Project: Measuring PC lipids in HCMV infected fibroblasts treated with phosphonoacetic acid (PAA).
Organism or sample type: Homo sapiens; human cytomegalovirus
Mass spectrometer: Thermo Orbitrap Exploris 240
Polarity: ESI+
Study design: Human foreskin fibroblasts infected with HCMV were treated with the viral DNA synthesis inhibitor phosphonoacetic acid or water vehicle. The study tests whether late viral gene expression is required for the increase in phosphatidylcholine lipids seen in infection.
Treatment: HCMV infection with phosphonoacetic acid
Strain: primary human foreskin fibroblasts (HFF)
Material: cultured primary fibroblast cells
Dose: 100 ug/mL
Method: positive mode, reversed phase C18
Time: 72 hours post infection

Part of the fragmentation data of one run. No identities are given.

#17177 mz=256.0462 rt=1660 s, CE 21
mass=88.076, height=9
mass=194.009, height=66
mass=256.046, height=100

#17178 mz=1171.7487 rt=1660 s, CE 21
mass=230.853, height=10
mass=237.111, height=51
mass=238.116, height=13
mass=256.988, height=11
mass=293.175, height=37
mass=294.178, height=23
mass=304.734, height=10
mass=416.179, height=9
mass=820.470, height=12
mass=876.537, height=15
mass=1042.592, height=11
mass=1090.778, height=12
mass=1171.747, height=100

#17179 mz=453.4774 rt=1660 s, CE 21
mass=51.011, height=39
mass=60.081, height=100
mass=62.919, height=45
mass=80.936, height=41
mass=127.826, height=47
mass=219.852, height=38
mass=275.786, height=40

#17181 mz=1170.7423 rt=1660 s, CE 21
mass=170.122, height=6
mass=209.117, height=9
mass=237.112, height=44
mass=293.174, height=37
mass=380.908, height=7
mass=387.932, height=6
mass=435.279, height=6
mass=450.197, height=6
mass=610.019, height=7
mass=612.217, height=6
mass=674.509, height=7
mass=819.461, height=10
mass=843.541, height=8
mass=985.532, height=11
mass=990.539, height=8
mass=1153.714, height=13
mass=1170.744, height=100

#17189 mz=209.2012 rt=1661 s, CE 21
mass=87.952, height=56
mass=140.937, height=53
mass=141.038, height=55
mass=145.147, height=53
mass=150.026, height=81
mass=202.066, height=100

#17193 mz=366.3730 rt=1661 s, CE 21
mass=284.295, height=9
mass=366.373, height=100

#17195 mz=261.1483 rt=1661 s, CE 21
mass=129.842, height=100

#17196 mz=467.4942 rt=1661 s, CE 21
mass=64.018, height=42
mass=74.096, height=75
mass=94.041, height=44
mass=102.128, height=100
mass=109.111, height=44
mass=311.794, height=38
mass=366.374, height=54

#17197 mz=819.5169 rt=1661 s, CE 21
mass=123.046, height=64
mass=150.966, height=75
mass=275.848, height=61
mass=280.921, height=68
mass=399.437, height=75
mass=413.378, height=72
mass=429.238, height=100
mass=453.734, height=77
mass=495.004, height=75

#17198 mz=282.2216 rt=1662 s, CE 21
mass=65.042, height=4
mass=260.101, height=4
mass=282.222, height=100

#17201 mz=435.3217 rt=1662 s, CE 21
mass=80.941, height=97
mass=92.083, height=86
mass=194.226, height=100
mass=260.271, height=91
mass=284.948, height=98
mass=296.953, height=96
mass=321.965, height=100
mass=329.666, height=87

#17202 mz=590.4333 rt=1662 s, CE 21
mass=64.887, height=7
mass=77.032, height=7
mass=102.128, height=100
mass=106.084, height=7
mass=124.913, height=7
mass=142.174, height=7
mass=171.147, height=7
mass=207.223, height=8
mass=293.873, height=7
mass=342.755, height=8
mass=590.431, height=23
